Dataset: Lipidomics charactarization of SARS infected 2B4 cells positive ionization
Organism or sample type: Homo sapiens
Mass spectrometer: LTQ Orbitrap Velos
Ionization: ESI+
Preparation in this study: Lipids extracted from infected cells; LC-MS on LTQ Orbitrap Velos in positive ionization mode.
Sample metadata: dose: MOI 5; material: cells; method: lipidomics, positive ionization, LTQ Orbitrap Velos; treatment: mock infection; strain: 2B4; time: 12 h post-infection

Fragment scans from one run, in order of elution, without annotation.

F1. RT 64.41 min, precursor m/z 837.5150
abundant, > 50 %: 463.422 445.461
less abundant, 10–50 %: 652.549 778.633 820.407
low abundance, ≤ 10 %: 339.936 184.037

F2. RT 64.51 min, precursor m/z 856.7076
abundant, > 50 %: 183.997
less abundant, 10–50 %: 839.702 769.591 575.554 797.566 715.682
low abundance, ≤ 10 %: 581.588 770.510 838.752 597.611 585.529 537.549 798.557 580.591 599.531 601.563 821.554

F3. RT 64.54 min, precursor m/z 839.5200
abundant, > 50 %: 465.483 463.473 464.482
less abundant, 10–50 %: 445.479 654.603 822.503 446.487 780.651 779.702
low abundance, ≤ 10 %: 821.759 339.983 658.815 342.047 653.695 565.579 340.961 659.682 676.750 564.613

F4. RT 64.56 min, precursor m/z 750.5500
abundant, > 50 %: 364.234 390.245
less abundant, 10–50 %: 387.264 732.570 392.273 361.320 609.534
low abundance, ≤ 10 %: 365.226 359.210 626.564 183.978

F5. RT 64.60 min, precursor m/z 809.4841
abundant, > 50 %: 750.551 435.435 749.567 184.016
less abundant, 10–50 %: 417.428 538.490 792.548 537.543 536.522 550.506 791.525 626.564 625.505 535.504 340.022 578.646 684.718
low abundance, ≤ 10 %: 564.608 751.546 524.462 510.549 629.600

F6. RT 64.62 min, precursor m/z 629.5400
abundant, > 50 %: 341.260
less abundant, 10–50 %: 342.279 345.247 343.265
low abundance, ≤ 10 %: 271.241 289.217 267.218 611.477 555.516

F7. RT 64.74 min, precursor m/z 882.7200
abundant, > 50 %: 865.737 882.714 622.545 623.538
less abundant, 10–50 %: 184.043 535.536 536.552 283.018 601.587 537.529 795.602 847.874 287.014 600.609 823.705 611.445 621.587 797.670 581.510 561.608 864.652 579.529

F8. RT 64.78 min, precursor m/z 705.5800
abundant, > 50 %: 184.015
less abundant, 10–50 %: 579.456 687.675
low abundance, ≤ 10 %: 185.062

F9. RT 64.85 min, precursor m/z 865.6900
abundant, > 50 %: 197.079
less abundant, 10–50 %: 198.083 865.690 289.083
low abundance, ≤ 10 %: 95.085 682.643 184.072 199.084 123.116 109.100

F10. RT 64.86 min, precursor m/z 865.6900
abundant, > 50 %: 806.767 197.000 847.684 833.773
less abundant, 10–50 %: 783.570 669.632 198.035 834.663 780.600 734.602 491.574 509.223 655.708 848.602 681.689 463.402 605.548 578.567 592.599 680.593 835.615 729.518

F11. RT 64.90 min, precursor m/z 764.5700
abundant, > 50 %: 184.072
less abundant, 10–50 %: 185.075 186.076
low abundance, ≤ 10 %: 102.127 623.496

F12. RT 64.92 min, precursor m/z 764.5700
abundant, > 50 %: 623.538
less abundant, 10–50 %: 183.991 579.546 378.216 493.461 746.570 387.296 605.646 705.580 185.079 521.458
low abundance, ≤ 10 %: 747.712 627.656 186.101 578.673 508.558 577.610 624.372 519.568

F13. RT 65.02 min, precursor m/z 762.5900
abundant, > 50 %: 184.009 577.553
less abundant, 10–50 %: 185.003
low abundance, ≤ 10 %: 186.029 378.241 621.566

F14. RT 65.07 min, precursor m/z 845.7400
abundant, > 50 %: 828.757
less abundant, 10–50 %: 574.518 600.536 184.013 546.483 548.495 573.503 810.740 550.523 576.537 545.479 547.478
low abundance, ≤ 10 %: 599.535 522.474 827.694 845.741 660.648 549.513 602.552 572.494 575.501 521.497

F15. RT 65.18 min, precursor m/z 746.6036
abundant, > 50 %: 184.033 605.537
less abundant, 10–50 %: 703.472

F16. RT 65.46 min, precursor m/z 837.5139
abundant, > 50 %: 463.451 652.587
less abundant, 10–50 %: 778.662 445.496 777.782 820.437 184.113
low abundance, ≤ 10 %: 340.020 565.594 564.526 651.578 537.522 566.517 538.575 583.570 577.723

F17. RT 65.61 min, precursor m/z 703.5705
abundant, > 50 %: 184.000
less abundant, 10–50 %: 685.543 364.212 365.244

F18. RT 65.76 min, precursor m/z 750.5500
abundant, > 50 %: 364.225 390.253
less abundant, 10–50 %: 387.247 732.585 392.267 361.232 609.595
low abundance, ≤ 10 %: 359.236 365.237 707.556

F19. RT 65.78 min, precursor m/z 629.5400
abundant, > 50 %: 341.268
less abundant, 10–50 %: 342.280 345.257 343.280
low abundance, ≤ 10 %: 271.209 289.238 267.177 327.294 175.154 611.551

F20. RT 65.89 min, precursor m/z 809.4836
abundant, > 50 %: 435.480 750.574 749.558 184.025
less abundant, 10–50 %: 417.431 538.538 537.583 792.609 791.870 550.657 536.581 535.624 626.660 549.539 751.616 625.636 552.554 340.063
low abundance, ≤ 10 %: 524.685 551.674 185.037 629.707

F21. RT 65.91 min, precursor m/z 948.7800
abundant, > 50 %: 931.811
less abundant, 10–50 %: 601.542 602.554 603.557 627.570 651.573 649.554 626.559
low abundance, ≤ 10 %: 913.793 625.561 675.560 313.303 600.535 599.586 674.530

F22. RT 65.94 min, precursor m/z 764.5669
abundant, > 50 %: 623.599
less abundant, 10–50 %: 183.996 579.584 378.264 746.595 605.635 705.586 493.495 627.663 387.341 185.012 521.487
low abundance, ≤ 10 %: 747.608 185.992 404.311 624.470 721.568

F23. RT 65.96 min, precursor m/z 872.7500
abundant, > 50 %: 855.774
less abundant, 10–50 %: 550.503 551.511 627.541 599.498 524.495 525.500 549.506 626.540 598.499 601.541
low abundance, ≤ 10 %: 573.506 837.756 523.487 575.530

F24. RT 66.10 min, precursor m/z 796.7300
abundant, > 50 %: 551.557 550.550 523.512
less abundant, 10–50 %: 496.493 497.505 522.512 579.576 525.529 524.524 779.753 549.563 578.581 495.500 521.519 184.049
low abundance, ≤ 10 %: 655.621 459.306 737.640 537.520

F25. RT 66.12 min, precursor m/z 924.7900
abundant, > 50 %: 907.795
less abundant, 10–50 %: 576.515 577.525 625.540 603.595
low abundance, ≤ 10 %: 653.570 624.546 651.557 652.571 602.589 575.562 627.561 605.577 650.630 626.562 889.774

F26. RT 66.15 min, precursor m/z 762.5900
abundant, > 50 %: 183.999
less abundant, 10–50 %: 577.507 185.000
low abundance, ≤ 10 %: 186.025

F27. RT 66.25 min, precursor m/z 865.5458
abundant, > 50 %: 491.497 473.509
less abundant, 10–50 %: 848.483 339.996

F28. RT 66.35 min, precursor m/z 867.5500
abundant, > 50 %: 493.513 491.494 475.528 492.527
less abundant, 10–50 %: 473.490 850.457 474.497 782.575 339.964
low abundance, ≤ 10 %: 341.965 808.746 340.967 849.323

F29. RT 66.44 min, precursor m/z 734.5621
abundant, > 50 %: 183.998
less abundant, 10–50 %: 701.626 717.580
low abundance, ≤ 10 %: 463.279

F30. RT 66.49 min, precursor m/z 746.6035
abundant, > 50 %: 184.003 605.556
less abundant, 10–50 %: 703.485

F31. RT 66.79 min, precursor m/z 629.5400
abundant, > 50 %: 341.290
less abundant, 10–50 %: 342.295 343.297 345.281 271.272
low abundance, ≤ 10 %: 289.211 611.518 327.289

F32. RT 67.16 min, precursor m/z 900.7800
abundant, > 50 %: 883.774
less abundant, 10–50 %: 579.539 578.540 627.546 626.556
low abundance, ≤ 10 %: 601.541 551.533 550.520 629.576 645.567 577.530 865.804 600.528 603.555 554.527 628.569

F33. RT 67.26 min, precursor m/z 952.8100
abundant, > 50 %: 935.833
less abundant, 10–50 %: 653.560 652.583 604.558 605.574
low abundance, ≤ 10 %: 603.593 651.591 917.848

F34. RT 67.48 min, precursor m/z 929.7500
abundant, > 50 %: 929.760
less abundant, 10–50 %: 647.514 673.512 599.495
low abundance, ≤ 10 %: 625.514 912.885 577.590 651.627 645.447 353.212 648.586 675.596 674.518 600.431

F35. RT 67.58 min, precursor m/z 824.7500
abundant, > 50 %: 551.507 579.518 550.519 524.494 525.480 578.544
less abundant, 10–50 %: 523.498 549.513 807.738 577.535
low abundance, ≤ 10 %: 552.488 553.594

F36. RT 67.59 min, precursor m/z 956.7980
abundant, > 50 %: 674.515
less abundant, 10–50 %: 652.539 626.516 651.520 673.515 238.186 242.180 313.715 896.968 723.739 323.354 156.943 153.851 168.983 225.882

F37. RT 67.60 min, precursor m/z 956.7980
abundant, > 50 %: 674.523 611.645 673.525 939.885 626.550
less abundant, 10–50 %: 625.696 699.569 672.600 609.532 700.563 675.523 648.551
low abundance, ≤ 10 %: 676.568 647.606 627.553 671.640 938.415 650.682 624.500 589.262 702.671 820.617

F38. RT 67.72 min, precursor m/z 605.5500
abundant, > 50 %: 605.554
less abundant, 10–50 %: 265.203 267.198
low abundance, ≤ 10 %: 247.211 531.561 266.203 321.319 341.285 587.479 249.237 135.101 549.516 151.151 165.147 149.016 323.215 137.079 340.325 322.172 163.078

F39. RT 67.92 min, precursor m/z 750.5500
abundant, > 50 %: 364.225 390.250
less abundant, 10–50 %: 387.294 732.552 392.269 361.244 609.544
low abundance, ≤ 10 %: 359.216 365.254 184.029

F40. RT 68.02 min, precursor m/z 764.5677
abundant, > 50 %: 623.538
less abundant, 10–50 %: 184.030 378.209 579.552 746.686 387.256 521.457 493.534 705.611
low abundance, ≤ 10 %: 185.055 605.779 186.106 729.466 578.871 504.470 577.605 704.974 379.449 467.290

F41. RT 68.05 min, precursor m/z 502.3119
abundant, > 50 %: 485.346
less abundant, 10–50 %: 361.280 415.229
low abundance, ≤ 10 %: 484.323 483.519 264.192

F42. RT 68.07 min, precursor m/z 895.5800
abundant, > 50 %: 521.561 503.557 519.532 520.578
less abundant, 10–50 %: 501.534 502.545 878.712 612.566 877.803 550.499 635.599 549.508 626.613 613.557 611.615
low abundance, ≤ 10 %: 810.710 340.013 639.689 625.535 341.976 627.617 340.989

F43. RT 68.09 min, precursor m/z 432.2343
abundant, > 50 %: 415.228
less abundant, 10–50 %: 320.851 322.942 414.349
low abundance, ≤ 10 %: 344.115 321.981

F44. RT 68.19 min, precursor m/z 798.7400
abundant, > 50 %: 525.491 524.492 553.511
less abundant, 10–50 %: 552.511 523.492 551.529
low abundance, ≤ 10 %: 496.465 497.425 664.459

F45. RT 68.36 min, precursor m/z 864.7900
abundant, > 50 %: 565.542 564.546 591.550 579.559 578.558 590.557 847.797
less abundant, 10–50 %: 563.529 577.561 593.557 589.571 605.567 592.547 604.560
low abundance, ≤ 10 %: 551.536 550.498 576.552 619.571

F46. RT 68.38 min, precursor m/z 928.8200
abundant, > 50 %: 911.825
less abundant, 10–50 %: 578.550 579.522 655.558 629.550 628.556
low abundance, ≤ 10 %: 654.571 893.791 577.553

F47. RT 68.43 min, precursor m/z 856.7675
abundant, > 50 %: 839.762 509.498
less abundant, 10–50 %: 611.548 597.513 599.531
low abundance, ≤ 10 %: 535.492 184.017

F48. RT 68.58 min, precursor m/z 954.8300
abundant, > 50 %: 937.827
less abundant, 10–50 %: 655.616 654.589
low abundance, ≤ 10 %: 653.588 627.571 605.590 681.580 606.618 607.568 671.524 579.541 578.529 680.571 604.585 673.522 919.800 652.566 633.615 632.612

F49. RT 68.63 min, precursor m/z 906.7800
abundant, > 50 %: 650.504 649.530 625.581
less abundant, 10–50 %: 606.545 607.548 605.519 889.766 574.457 624.537 623.538 573.499 604.556 622.530 647.618 600.546 651.610 678.540
low abundance, ≤ 10 %: 621.574 603.503 599.511 628.606 847.764

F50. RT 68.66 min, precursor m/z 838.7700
abundant, > 50 %: 565.539 564.536
less abundant, 10–50 %: 553.537 552.522 551.521 538.515 539.519 653.585 579.555 563.527 578.552 537.508 821.794 567.568 550.537 593.559 566.539
low abundance, ≤ 10 %: 592.560 536.556 577.539 779.586 549.477

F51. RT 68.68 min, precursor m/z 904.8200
abundant, > 50 %: 605.556 604.582
less abundant, 10–50 %: 887.857 603.607
low abundance, ≤ 10 %: 606.226

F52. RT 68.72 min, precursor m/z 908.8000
abundant, > 50 %: 908.802 626.533
less abundant, 10–50 %: 625.544
low abundance, ≤ 10 %: 604.557 649.545 603.539

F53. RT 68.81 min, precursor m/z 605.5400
abundant, > 50 %: 265.219
less abundant, 10–50 %: 266.223 267.226 321.256 531.527 247.198 341.271 322.245
low abundance, ≤ 10 %: 248.212 530.534 135.069 340.286 151.078 249.204 293.266 149.073 323.245 137.076 549.525 163.070 339.285 165.136

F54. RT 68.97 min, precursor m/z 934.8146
abundant, > 50 %: 652.534 283.017 630.551 286.986 651.525
less abundant, 10–50 %: 141.816 120.975 184.071 485.252 125.069 252.795 869.694 831.602 381.382 267.103 235.851 499.370 615.274 189.123 142.842 158.102 259.864

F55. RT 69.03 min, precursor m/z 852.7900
abundant, > 50 %: 579.547 578.557
less abundant, 10–50 %: 552.539 553.521 577.560 551.554 835.804
low abundance, ≤ 10 %: 607.589 550.540 606.573

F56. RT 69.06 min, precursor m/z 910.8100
abundant, > 50 %: 283.017
less abundant, 10–50 %: 313.250 314.253 284.020 650.516 341.303
low abundance, ≤ 10 %: 342.306 628.526 201.163 184.072 579.530 580.536 626.520 95.085 286.988 369.275 265.006

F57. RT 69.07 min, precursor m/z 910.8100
abundant, > 50 %: 650.536
less abundant, 10–50 %: 626.512 580.532 892.771 654.566 628.589 282.944 649.515 579.527 627.611 625.416 313.204 653.709 651.590
low abundance, ≤ 10 %: 893.718 314.282 606.660 370.251 287.108 565.532 369.282 605.598

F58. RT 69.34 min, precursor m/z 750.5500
abundant, > 50 %: 364.240 390.252
less abundant, 10–50 %: 387.278 732.584 392.268 361.232 609.611
low abundance, ≤ 10 %: 359.328 184.038

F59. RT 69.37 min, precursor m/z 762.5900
abundant, > 50 %: 183.998
less abundant, 10–50 %: 577.530 184.979
low abundance, ≤ 10 %: 185.971 378.259

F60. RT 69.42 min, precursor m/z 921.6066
abundant, > 50 %: 547.560 529.589
less abundant, 10–50 %: 639.564 625.603
low abundance, ≤ 10 %: 904.621 339.999 903.950 653.469

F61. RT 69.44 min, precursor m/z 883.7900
abundant, > 50 %: 538.537 866.795 537.534
less abundant, 10–50 %: 626.556 601.588 600.521 627.585 599.515 625.602 610.620 598.618
low abundance, ≤ 10 %: 602.575 623.515 624.592 609.583 603.572 282.988 312.322 597.651 539.187 628.590 311.198

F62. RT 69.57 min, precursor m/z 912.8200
abundant, > 50 %: 894.822 628.529 652.549 895.786
less abundant, 10–50 %: 627.550 630.626 282.929 656.602 606.607 651.477 565.559 631.594 564.674 629.648 554.488 591.561
low abundance, ≤ 10 %: 553.533 585.694 572.540 605.585 655.742 814.802

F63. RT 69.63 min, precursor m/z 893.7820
abundant, > 50 %: 563.571
less abundant, 10–50 %: 611.577 651.574 593.588 594.582 592.581 313.234 653.606 876.822
low abundance, ≤ 10 %: 579.565 875.826 605.578 620.594 580.555 591.553 619.631 606.609 578.591 637.562 607.591 608.596 369.270
